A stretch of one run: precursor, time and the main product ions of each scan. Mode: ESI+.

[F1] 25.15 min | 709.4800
strong (>30%): 709.4783
medium (5-30%): 307.2635 309.2789 707.4941
weak (<5%): 95.0856 310.2832

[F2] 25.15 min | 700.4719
strong (>30%): 700.4725
weak (<5%): 420.2141

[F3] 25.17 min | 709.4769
strong (>30%): 709.4769
medium (5-30%): 307.2643 309.2791 707.4953
weak (<5%): 310.2825

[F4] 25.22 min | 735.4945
strong (>30%): 735.4946
weak (<5%): 81.0704 309.2797

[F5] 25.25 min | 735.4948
strong (>30%): 735.4944
weak (<5%): 307.2642 309.2786

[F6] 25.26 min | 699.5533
strong (>30%): 699.5538
medium (5-30%): 699.4480

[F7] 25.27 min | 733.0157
strong (>30%): 307.2630 309.2796 731.4915
medium (5-30%): 310.2837

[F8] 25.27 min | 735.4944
strong (>30%): 735.4951
weak (<5%): 81.0698 307.2632 309.2795

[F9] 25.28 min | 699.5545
strong (>30%): 699.5536
weak (<5%): 699.4551

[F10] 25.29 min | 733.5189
strong (>30%): 307.2639 309.2803 731.4910 731.9959
medium (5-30%): 308.2658 733.5103

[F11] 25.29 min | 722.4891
strong (>30%): 722.4866 722.9882
medium (5-30%): 721.4706 721.9767

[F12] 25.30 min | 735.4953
strong (>30%): 735.4956
weak (<5%): 81.0697 307.2639 308.2679 309.2784 310.2836

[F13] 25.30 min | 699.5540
strong (>30%): 699.5541

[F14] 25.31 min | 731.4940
strong (>30%): 731.4912
medium (5-30%): 307.2630 309.2794
weak (<5%): 308.2675 729.5079

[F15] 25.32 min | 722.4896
strong (>30%): 722.4865 722.9886
weak (<5%): 721.6430

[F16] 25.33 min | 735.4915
strong (>30%): 735.4942
weak (<5%): 81.0701 307.2636 309.2798 310.2831 732.9926

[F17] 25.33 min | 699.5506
strong (>30%): 699.5532

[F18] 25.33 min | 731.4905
strong (>30%): 731.4920
medium (5-30%): 307.2643 309.2789 729.5107
weak (<5%): 310.2815

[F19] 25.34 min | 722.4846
strong (>30%): 722.4868

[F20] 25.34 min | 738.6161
strong (>30%): 735.9961 736.4975
medium (5-30%): 81.0698 736.9981 738.6188

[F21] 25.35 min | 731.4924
strong (>30%): 731.4916
medium (5-30%): 307.2636 309.2796
weak (<5%): 310.2829 729.5094

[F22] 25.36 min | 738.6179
strong (>30%): 735.9967 736.4983
medium (5-30%): 737.0005 738.6182
weak (<5%): 69.0698 81.0698 95.0856

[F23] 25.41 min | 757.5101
strong (>30%): 757.5088

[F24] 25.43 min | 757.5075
strong (>30%): 757.5078
weak (<5%): 307.2614 309.2808

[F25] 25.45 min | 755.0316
strong (>30%): 307.2645 309.2794

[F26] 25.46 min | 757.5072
strong (>30%): 757.5076
weak (<5%): 307.2637

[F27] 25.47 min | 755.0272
strong (>30%): 309.2794 753.5032

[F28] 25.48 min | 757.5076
strong (>30%): 757.5073
weak (<5%): 757.6160

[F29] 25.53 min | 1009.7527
strong (>30%): 1009.7527

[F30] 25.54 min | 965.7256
strong (>30%): 965.7245

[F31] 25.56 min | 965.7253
strong (>30%): 965.7250

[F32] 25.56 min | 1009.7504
strong (>30%): 1009.7504

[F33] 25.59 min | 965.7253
strong (>30%): 965.7264

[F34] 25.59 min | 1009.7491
strong (>30%): 1009.7521

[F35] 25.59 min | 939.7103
strong (>30%): 939.7075

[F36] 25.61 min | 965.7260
strong (>30%): 965.7264
weak (<5%): 683.4691

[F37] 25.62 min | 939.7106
strong (>30%): 939.7099

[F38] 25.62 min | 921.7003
strong (>30%): 921.7000

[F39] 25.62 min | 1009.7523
strong (>30%): 1009.7520

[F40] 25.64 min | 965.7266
strong (>30%): 965.7258
weak (<5%): 683.4724

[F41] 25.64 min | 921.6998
strong (>30%): 921.6995
weak (<5%): 639.4453

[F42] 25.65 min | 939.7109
strong (>30%): 939.7112
weak (<5%): 937.6691

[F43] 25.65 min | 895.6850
strong (>30%): 895.6844

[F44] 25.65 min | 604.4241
strong (>30%): 604.4236

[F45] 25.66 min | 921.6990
strong (>30%): 921.6992
weak (<5%): 639.4435

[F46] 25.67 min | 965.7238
strong (>30%): 965.7256
weak (<5%): 683.4703

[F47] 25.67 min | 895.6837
strong (>30%): 895.6838

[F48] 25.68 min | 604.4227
strong (>30%): 604.4233

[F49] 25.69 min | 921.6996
strong (>30%): 921.6993
weak (<5%): 639.4455 711.4647

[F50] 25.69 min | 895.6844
strong (>30%): 895.6839

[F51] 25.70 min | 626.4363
strong (>30%): 626.4362

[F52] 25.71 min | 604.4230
strong (>30%): 604.4231

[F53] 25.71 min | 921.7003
strong (>30%): 921.6999
weak (<5%): 639.4443

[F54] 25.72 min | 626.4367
strong (>30%): 626.4367
weak (<5%): 233.0761

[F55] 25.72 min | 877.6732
strong (>30%): 877.6750

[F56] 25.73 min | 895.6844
strong (>30%): 895.6851

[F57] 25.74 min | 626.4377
strong (>30%): 626.4371
weak (<5%): 309.2813

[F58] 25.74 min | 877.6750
strong (>30%): 877.6749

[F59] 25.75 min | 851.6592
strong (>30%): 851.6581
weak (<5%): 265.9620

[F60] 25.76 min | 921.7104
strong (>30%): 921.6995
weak (<5%): 639.4446 711.4666

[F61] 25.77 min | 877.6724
strong (>30%): 877.6735

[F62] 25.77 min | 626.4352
strong (>30%): 626.4362

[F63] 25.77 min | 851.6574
strong (>30%): 851.6570
weak (<5%): 265.9635

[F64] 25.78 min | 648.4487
strong (>30%): 648.4492
weak (<5%): 309.2781 613.4295 613.9274

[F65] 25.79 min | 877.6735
strong (>30%): 877.6735

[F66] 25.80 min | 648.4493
strong (>30%): 648.4491
weak (<5%): 309.2793 613.4265 613.9294

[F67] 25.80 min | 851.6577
strong (>30%): 851.6583

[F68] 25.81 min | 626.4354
strong (>30%): 626.4368

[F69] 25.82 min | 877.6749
strong (>30%): 877.6746

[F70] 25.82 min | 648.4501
strong (>30%): 648.4500
weak (<5%): 309.2794

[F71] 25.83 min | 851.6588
strong (>30%): 851.6578
weak (<5%): 226.9525 648.4512 648.9471

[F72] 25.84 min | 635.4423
strong (>30%): 635.4415
weak (<5%): 226.9523

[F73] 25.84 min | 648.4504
strong (>30%): 648.4506
weak (<5%): 309.2798 310.2829

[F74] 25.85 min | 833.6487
strong (>30%): 833.6485
weak (<5%): 648.4493

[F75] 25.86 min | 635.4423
strong (>30%): 635.4426
weak (<5%): 226.9524 283.2638 309.2800 633.4496

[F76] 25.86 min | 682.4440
strong (>30%): 648.4509 648.9520
medium (5-30%): 649.4541 649.9555
weak (<5%): 650.4575

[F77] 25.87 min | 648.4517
strong (>30%): 648.4500
weak (<5%): 309.2794

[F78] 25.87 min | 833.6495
strong (>30%): 833.6484
weak (<5%): 648.4495

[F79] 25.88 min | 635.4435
strong (>30%): 635.4423
weak (<5%): 226.9523 633.4448

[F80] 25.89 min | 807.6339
strong (>30%): 807.6328
weak (<5%): 635.4418 635.9465 648.4495 648.9528 649.4546 702.4724

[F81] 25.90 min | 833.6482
strong (>30%): 833.6481

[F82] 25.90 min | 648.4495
strong (>30%): 648.4500
weak (<5%): 309.2791

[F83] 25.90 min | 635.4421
strong (>30%): 635.4418
weak (<5%): 226.9518 283.2630 633.4452

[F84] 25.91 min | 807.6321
strong (>30%): 807.6318
weak (<5%): 635.4404 648.4529 648.9534 649.4517 670.4606 670.9648

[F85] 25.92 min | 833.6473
strong (>30%): 833.6481

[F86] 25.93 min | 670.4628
strong (>30%): 670.4627
weak (<5%): 309.2794 635.4413 635.9444 636.4474

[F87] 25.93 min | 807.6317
strong (>30%): 807.6319
weak (<5%): 670.4616 670.9670 671.4674

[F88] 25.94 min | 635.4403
strong (>30%): 635.4418
medium (5-30%): 633.4459
weak (<5%): 226.9509

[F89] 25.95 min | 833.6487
strong (>30%): 833.6479

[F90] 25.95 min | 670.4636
strong (>30%): 670.4636
weak (<5%): 309.2797 310.2832

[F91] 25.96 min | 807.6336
strong (>30%): 807.6325
medium (5-30%): 670.4630 670.9649
weak (<5%): 671.4658 702.4686

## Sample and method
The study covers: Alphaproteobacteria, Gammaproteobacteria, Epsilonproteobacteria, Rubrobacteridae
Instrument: maXis
Preparation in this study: Cultures (100 mL, mostly ASW/HD 1:10) grown 3-5 days; biomass extracted with acetone, reconstituted in acetonitrile; UPLC C18 column, positive ESI, Bruker maXis HD QToF, data-dependent MS/MS.
This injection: material: bacterial cells; method: C18 reversed phase, positive ESI, maXis QToF; extract: acetone extract of biomass
Title: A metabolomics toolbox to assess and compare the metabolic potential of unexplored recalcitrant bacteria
